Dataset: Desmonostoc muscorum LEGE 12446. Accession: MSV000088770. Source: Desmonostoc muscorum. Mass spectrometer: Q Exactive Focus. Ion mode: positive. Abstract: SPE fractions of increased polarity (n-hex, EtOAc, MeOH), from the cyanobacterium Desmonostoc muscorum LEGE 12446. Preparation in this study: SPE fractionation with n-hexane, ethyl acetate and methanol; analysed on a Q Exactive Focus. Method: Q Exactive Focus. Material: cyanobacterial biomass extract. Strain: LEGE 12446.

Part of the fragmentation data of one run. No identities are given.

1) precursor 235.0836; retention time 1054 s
vs (above 50% of base peak):
74.938, 102.969, 132.979
s (15-50%):
57.936, 72.938, 84.959, 92.949, 104.965, 104.985, 114.969, 116.985, 150.990
m (4-15%):
56.943, 59.050, 70.959, 72.959, 73.029, 75.946, 90.948, 117.956, 134.975, 145.016

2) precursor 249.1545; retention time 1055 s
vs (above 50% of base peak):
105.004
s (15-50%):
86.993, 123.014, 147.050
m (4-15%):
68.983, 87.994, 106.004, 165.061
w (below 4%):
62.983, 69.984, 119.019, 124.015, 129.040, 148.051, 166.062, 189.097, 207.107

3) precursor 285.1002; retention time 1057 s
vs (above 50% of base peak):
93.936, 94.944, 118.980, 134.975
s (15-50%):
60.939, 77.942, 91.941, 104.965, 116.985, 136.990, 140.949, 152.985, 161.027
m (4-15%):
80.949, 92.949, 95.952, 111.947, 112.954, 116.966, 132.979, 135.983, 177.022

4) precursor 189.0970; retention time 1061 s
vs (above 50% of base peak):
105.004
s (15-50%):
68.983, 86.993, 123.014, 147.050
m (4-15%):
55.055, 56.050, 87.994, 106.005, 124.015, 144.081, 145.089, 165.060
w (below 4%):
58.066, 59.991, 62.983, 70.959, 79.055, 91.055, 106.066, 116.985, 148.052

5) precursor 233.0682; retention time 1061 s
vs (above 50% of base peak):
102.969
s (15-50%):
57.936, 72.959, 73.029, 74.938, 84.959, 104.985, 117.956, 132.979
m (4-15%):
56.943, 58.944, 67.055, 70.959, 72.938, 75.946, 92.949, 116.985, 120.979, 145.016, 147.031, 150.990, 175.026

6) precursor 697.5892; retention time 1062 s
vs (above 50% of base peak):
301.214, 697.588
m (4-15%):
302.217, 397.386, 629.373
w (below 4%):
90.977, 95.086, 109.101, 123.117, 135.116, 147.116, 149.132, 158.963, 161.132, 175.148, 226.951, 287.274, 303.228, 311.295, 630.380, 664.433

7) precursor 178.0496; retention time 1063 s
vs (above 50% of base peak):
57.936
s (15-50%):
59.050, 59.931, 74.938, 75.946, 76.934, 88.022, 91.055, 136.022
m (4-15%):
58.066, 65.040, 77.942, 92.949, 94.944, 102.969, 104.964, 114.969, 116.964, 116.984, 117.993, 118.980, 135.014

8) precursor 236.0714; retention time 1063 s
vs (above 50% of base peak):
74.938, 102.969, 104.965, 132.979
s (15-50%):
57.936, 59.931, 72.938, 76.934, 84.959, 92.949, 104.985, 106.980, 114.969, 116.985, 117.956, 118.980, 134.975, 150.990, 152.985
m (4-15%):
72.959, 74.954, 86.954

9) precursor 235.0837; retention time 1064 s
vs (above 50% of base peak):
102.969, 132.979
s (15-50%):
57.936, 72.938, 74.938, 84.959, 104.965, 104.985, 114.969, 116.985, 150.990
m (4-15%):
56.943, 59.931, 70.959, 72.959, 75.946, 90.948, 92.949, 106.980, 117.956, 134.975, 145.015

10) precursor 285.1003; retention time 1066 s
vs (above 50% of base peak):
93.936, 94.944, 118.980, 134.975
s (15-50%):
60.939, 77.942, 91.941, 104.965, 111.947, 116.985, 136.991, 140.949, 152.985, 161.027
m (4-15%):
80.949, 92.949, 106.980, 112.954, 116.966, 132.979, 135.984, 177.022

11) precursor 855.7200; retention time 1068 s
vs (above 50% of base peak):
855.720
m (4-15%):
95.080, 301.213
w (below 4%):
81.071, 90.977, 95.073, 574.490, 577.497, 578.500, 598.490

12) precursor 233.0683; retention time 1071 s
vs (above 50% of base peak):
102.969
s (15-50%):
57.936, 72.959, 73.029, 74.938, 84.959, 104.985, 132.979
m (4-15%):
56.943, 58.944, 59.050, 67.055, 70.959, 72.938, 75.946, 90.970, 92.949, 114.969, 116.985, 117.956, 145.016, 150.990

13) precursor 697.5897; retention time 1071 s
vs (above 50% of base peak):
301.214, 697.589
s (15-50%):
302.217
m (4-15%):
397.384
w (below 4%):
81.071, 95.086, 121.102, 135.117, 147.117, 149.132, 161.133, 175.149, 301.184, 302.250, 303.232, 363.028, 398.388, 430.234, 450.268, 629.368

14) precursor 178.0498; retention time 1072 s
vs (above 50% of base peak):
57.936
s (15-50%):
59.050, 59.931, 74.938, 75.946, 76.934, 91.055, 136.022
m (4-15%):
65.039, 77.942, 88.022, 92.949, 93.957, 94.944, 102.969, 104.964, 114.969, 116.965, 116.985, 117.993, 118.980, 135.014

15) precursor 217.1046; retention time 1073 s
vs (above 50% of base peak):
80.949
s (15-50%):
57.936, 67.936, 96.938, 102.969, 114.948, 116.985, 132.959
m (4-15%):
51.941, 55.055, 59.931, 74.938, 83.050, 104.965, 114.969, 115.964, 116.972, 118.967, 132.979, 133.959, 159.032, 175.006

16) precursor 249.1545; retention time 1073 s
vs (above 50% of base peak):
105.004
s (15-50%):
86.993, 123.014, 147.050
m (4-15%):
68.983, 87.994, 106.004, 165.061
w (below 4%):
69.984, 119.019, 124.015, 129.040, 148.052, 166.062, 189.097, 207.107

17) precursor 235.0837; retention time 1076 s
vs (above 50% of base peak):
74.938, 102.969, 132.979
s (15-50%):
57.936, 70.959, 72.938, 84.959, 92.949, 104.965, 104.985, 114.969, 116.985, 150.990
m (4-15%):
56.943, 72.959, 73.029, 75.946, 88.969, 90.949, 117.956, 134.975, 145.016

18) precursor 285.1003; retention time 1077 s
vs (above 50% of base peak):
93.936, 118.980, 134.975
s (15-50%):
60.939, 77.942, 91.941, 94.944, 104.965, 136.991, 140.949, 152.985, 161.027
m (4-15%):
80.949, 92.949, 106.980, 111.947, 112.954, 116.966, 116.985, 132.979, 135.983, 177.022

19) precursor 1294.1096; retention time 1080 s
vs (above 50% of base peak):
1294.108
m (4-15%):
143.902
w (below 4%):
143.889, 144.001, 144.014, 323.765, 1009.836, 1010.835, 1037.858, 1038.869

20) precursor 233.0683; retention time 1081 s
vs (above 50% of base peak):
102.969
s (15-50%):
57.936, 72.959, 73.029, 74.938, 84.959, 104.985, 132.979
m (4-15%):
56.943, 58.944, 59.050, 67.055, 70.959, 72.938, 75.946, 92.949, 114.969, 116.985, 117.956, 145.015, 150.990, 175.026
